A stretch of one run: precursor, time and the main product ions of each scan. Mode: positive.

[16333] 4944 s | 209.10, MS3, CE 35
109.0132[4]
121.1059[2]
135.1013[8]
136.9826[3]
149.1460[5]
153.0749[2]
191.2214[100]

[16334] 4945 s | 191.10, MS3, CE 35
80.9778[2]
94.9262[13]
106.9205[26]
108.9468[14]
111.0910[3]
121.0958[55]
135.0670[100]
149.1504[31]
163.1361[7]

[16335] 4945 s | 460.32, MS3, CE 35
147.2762[8]
149.0732[3]
151.1255[2]
154.9580[8]
160.9663[7]
163.3664[8]
165.2450[9]
198.0503[8]
245.1618[16]
262.8396[9]
263.4496[88]
277.3704[15]
289.2565[6]
306.4231[89]
318.9561[7]
334.2050[3]
335.3939[4]
337.1563[8]
347.5094[5]
385.2887[10]
404.5041[20]
417.2787[100]
442.3068[8]

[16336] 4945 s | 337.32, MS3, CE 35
125.0903[4]
139.0667[4]
141.0038[8]
147.0351[26]
151.2328[14]
161.1239[36]
163.1410[19]
165.0969[9]
175.1545[13]
177.0864[13]
182.9886[11]
195.2984[6]
203.4259[6]
217.2050[21]
226.7964[12]
245.3081[37]
247.4927[24]
263.2451[25]
273.5488[4]
301.3854[7]
319.4603[100]

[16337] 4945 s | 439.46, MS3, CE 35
137.1112[20]
155.0993[58]
182.9962[9]
210.8607[100]

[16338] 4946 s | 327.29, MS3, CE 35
89.0599[8]
98.9212[17]
154.4683[13]
155.1072[100]
173.1242[4]

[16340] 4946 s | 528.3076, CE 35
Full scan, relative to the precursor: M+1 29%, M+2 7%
313.3289[5]
387.3459[60]
467.3905[4]
510.2209[100]

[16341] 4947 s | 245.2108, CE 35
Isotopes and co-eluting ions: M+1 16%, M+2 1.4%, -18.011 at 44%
83.9992[5]
86.0503[10]
131.1360[7]
199.0895[7]
217.2604[6]
227.1633[100]
228.2766[19]
230.1261[11]

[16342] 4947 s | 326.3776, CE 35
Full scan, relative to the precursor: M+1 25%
186.1512[100]
309.1998[19]

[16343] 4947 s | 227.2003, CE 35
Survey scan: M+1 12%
129.0342[3]
142.9287[6]
157.1153[6]
171.1013[3]
191.2227[23]
209.0915[100]

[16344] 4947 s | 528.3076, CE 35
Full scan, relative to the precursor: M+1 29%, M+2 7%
169.9741[3]
228.8534[2]
296.2581[5]
313.3173[3]
314.2889[5]
387.3796[29]
388.4517[47]
467.2791[4]
468.3680[10]
510.2327[46]
511.3555[100]

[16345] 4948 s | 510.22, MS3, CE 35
145.2210[6]
155.0974[17]
158.8507[7]
161.0801[4]
169.1255[4]
191.2538[3]
215.2190[15]
224.8571[16]
225.5323[4]
227.0913[6]
228.9997[10]
231.3537[13]
239.0860[7]
247.4757[2]
265.2872[3]
283.1383[6]
295.3038[33]
309.0768[7]
313.3279[69]
320.3015[8]
331.3990[4]
356.3418[50]
359.1393[3]
385.2086[5]
386.9072[2]
387.5606[7]
401.5300[2]
430.5386[2]
454.4254[2]
467.3786[100]
492.2753[19]

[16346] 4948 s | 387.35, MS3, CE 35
121.1949[27]
123.0357[24]
128.9078[55]
131.0473[100]
133.1082[57]
135.1151[38]
137.0101[24]
143.0502[95]
145.1582[26]
147.0832[20]
155.1448[22]
159.0179[69]
161.2110[68]
165.2061[16]
173.1363[38]
181.0949[16]
185.1297[90]
188.1950[17]
199.4612[49]
201.0611[25]
213.2764[28]
217.0948[32]
227.1169[14]
229.3488[22]
241.1870[42]
245.3934[33]
249.1375[20]
266.2520[20]
275.3272[24]
283.5047[17]
287.3506[27]
295.3172[25]
313.2867[59]
328.3416[14]
333.2325[42]
369.6740[13]

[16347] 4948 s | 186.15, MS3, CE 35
70.9733[29]
85.1081[100]

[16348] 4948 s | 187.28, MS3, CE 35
56.8554[23]
73.2762[100]

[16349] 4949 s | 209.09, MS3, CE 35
109.1172[2]
123.1951[2]
135.1513[4]
149.0240[5]
163.1312[2]
191.1608[100]

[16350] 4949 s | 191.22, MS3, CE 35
93.0804[2]
95.0359[14]
97.0468[2]
106.9913[16]
108.8045[16]
120.9626[39]
123.1335[3]
135.0013[100]
148.4501[7]
149.1757[56]
163.1528[9]

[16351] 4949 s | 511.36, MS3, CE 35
190.1517[5]
199.4825[9]
204.1214[14]
206.0910[11]
216.3587[13]
234.3766[13]
240.3400[10]
244.3956[31]
272.5579[30]
275.3873[19]
285.2690[8]
286.3329[24]
296.2748[12]
313.4185[24]
318.1877[7]
357.5760[36]
401.4881[17]
412.3911[7]
468.4057[100]
493.4288[13]

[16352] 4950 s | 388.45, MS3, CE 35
119.9151[25]
143.3052[76]
154.2823[18]
157.0498[40]
170.1747[72]
176.7531[30]
192.1830[100]
200.1693[41]
201.1783[41]
226.2561[51]
272.1838[45]
337.9154[14]
370.5589[61]

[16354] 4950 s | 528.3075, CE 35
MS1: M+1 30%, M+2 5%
313.2708[4]
387.4020[57]
467.4353[5]
510.2556[100]

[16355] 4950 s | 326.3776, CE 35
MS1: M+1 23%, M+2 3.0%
184.1576[5]
186.1325[100]
187.2277[46]
309.3089[12]

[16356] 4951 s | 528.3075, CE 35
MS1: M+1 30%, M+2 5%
295.2618[3]
313.0483[7]
356.3335[2]
387.3428[71]
388.4081[64]
467.3356[10]
468.4238[6]
485.4182[4]
510.2527[100]
511.2819[93]

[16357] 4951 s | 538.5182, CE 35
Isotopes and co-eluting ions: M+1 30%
467.4973[4]
502.1983[2]
520.4524[100]
521.2161[3]

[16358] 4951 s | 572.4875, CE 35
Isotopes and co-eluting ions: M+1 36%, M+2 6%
237.1660[3]
299.2930[19]
300.3096[3]
327.2228[70]
328.3157[21]
355.3649[14]
356.3782[10]
383.3229[35]
384.3577[5]
411.3948[21]
412.4986[6]
439.3929[100]
440.4902[55]
487.4762[2]
551.8856[3]

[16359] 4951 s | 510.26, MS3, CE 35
155.0730[17]
157.1745[3]
159.1749[8]
173.0875[5]
177.2151[4]
183.1040[3]
185.1065[4]
188.9301[3]
199.0538[5]
203.2927[10]
213.1631[9]
215.0897[23]
215.7157[6]
225.3981[5]
227.3634[4]
243.1643[10]
245.3341[5]
253.2461[4]
255.4463[4]
257.1555[3]
285.2991[7]
295.4010[51]
309.4091[3]
313.2703[76]
327.5767[4]
338.3711[5]
356.4532[46]
357.2853[8]
358.9160[9]
360.5051[4]
373.5175[3]
380.1818[2]
387.4933[10]
467.3922[100]
491.2208[5]
492.3598[3]

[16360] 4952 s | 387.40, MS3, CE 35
119.1366[11]
121.3895[45]
125.2021[17]
127.0277[10]
130.9787[84]
133.1836[28]
135.0483[22]
145.0535[31]
147.0049[15]
158.7855[50]
161.3324[12]
163.2091[21]
171.2629[31]
175.1357[30]
183.3342[52]
187.1598[19]
189.0392[9]
197.1302[13]
201.1572[22]
211.3716[10]
212.1822[21]
213.3199[10]
227.0724[14]
233.2391[8]
235.3467[36]
241.4524[15]
247.2855[37]
253.2617[28]
265.2064[33]
269.3267[12]
295.2880[100]
311.6882[9]
313.5017[80]
323.3840[8]
333.1451[16]
369.5223[21]

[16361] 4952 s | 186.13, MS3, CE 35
56.8193[100]
70.9201[22]

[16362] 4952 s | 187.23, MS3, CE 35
187.3268[100]

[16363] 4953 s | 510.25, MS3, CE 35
171.1731[10]
187.2928[13]
201.4179[15]
205.1297[24]
211.2290[10]
215.2027[11]
218.9259[11]
239.1326[5]
240.6921[9]
274.0812[12]
283.2653[8]
313.3171[27]
351.0746[8]
356.5346[17]
385.1087[22]
387.2798[16]
467.3974[100]
479.3571[16]
492.5541[7]

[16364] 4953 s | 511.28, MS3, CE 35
144.0286[4]
151.1482[8]
154.9312[16]
156.1847[3]
174.3539[9]
177.9861[8]
180.1264[6]
185.2241[4]
187.2000[6]
188.0270[4]
189.9025[11]
202.3754[20]
209.2783[6]
215.1699[7]
234.5058[4]
240.3976[16]
245.0156[10]
268.0128[4]
286.2805[10]
296.3681[23]
313.2803[27]
314.3643[100]
317.1958[4]
329.2768[4]
340.5175[9]
356.6323[30]
357.7542[12]
388.2028[6]
389.1512[4]
397.2054[7]
400.5376[3]
415.4683[11]
426.2861[8]
468.2008[100]
469.4204[3]
492.4270[5]

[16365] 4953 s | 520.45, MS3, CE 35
210.6759[3]
236.3254[6]
250.3305[3]
260.0414[2]
264.3358[100]
282.2744[15]
501.9866[7]
502.6458[17]
518.6188[3]

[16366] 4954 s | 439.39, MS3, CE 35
126.9706[22]
155.1877[67]
183.0681[54]
200.4804[100]
210.8655[47]
239.2861[28]

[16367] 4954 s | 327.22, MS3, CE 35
95.1364[5]
155.0049[100]
265.6949[9]

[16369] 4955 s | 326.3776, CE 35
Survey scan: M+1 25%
184.1812[4]
186.1938[100]
187.2242[32]
309.2634[12]

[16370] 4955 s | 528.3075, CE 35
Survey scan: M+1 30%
295.1987[2]
313.3774[4]
387.3652[35]
388.4360[39]
467.5256[5]
485.4711[2]
510.2967[100]
511.2592[59]

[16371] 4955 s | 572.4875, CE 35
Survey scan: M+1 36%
299.2109[46]
300.2762[31]
327.2629[81]
328.2635[100]
355.2922[12]
356.2116[21]
383.3310[20]
384.3384[24]
411.2788[66]
439.5074[96]
473.1967[30]

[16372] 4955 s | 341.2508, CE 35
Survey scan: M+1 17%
179.0012[2]
245.2144[2]
247.2393[8]
305.2213[3]
323.3511[100]

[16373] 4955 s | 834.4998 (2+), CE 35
399.0340[12]
468.2925[10]
468.9522[11]
536.3241[6]
553.1138[10]
557.2067[12]
562.3604[24]
587.7872[9]
604.3975[51]
605.0578[20]
689.8734[28]
698.5886[46]
706.7160[7]
710.6069[7]
716.8173[6]
740.4210[77]
741.1255[100]
742.4191[8]
816.3499[8]
883.4909[6]
935.3520[6]
940.3658[14]
1011.5005[9]
1123.6128[25]
1156.7230[9]
1207.2109[9]
1207.8333[15]
1208.7571[14]
1274.7487[10]
1283.7560[9]
1285.2206[12]
1395.8708[82]
1396.7808[15]
1397.8080[7]
1412.0094[6]
1630.5914[6]

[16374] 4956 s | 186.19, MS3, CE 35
55.0854[3]
56.9843[25]
70.8833[40]
82.8359[6]
84.9682[100]
96.9063[9]
98.7986[7]

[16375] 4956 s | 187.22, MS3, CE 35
57.9871[100]

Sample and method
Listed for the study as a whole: food metagenome, blank sample
Instrument: LTQ-FT (Thermo Fisher Scientific)
Sample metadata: food: Cheese (Parmesan); organism: food metagenome
Title: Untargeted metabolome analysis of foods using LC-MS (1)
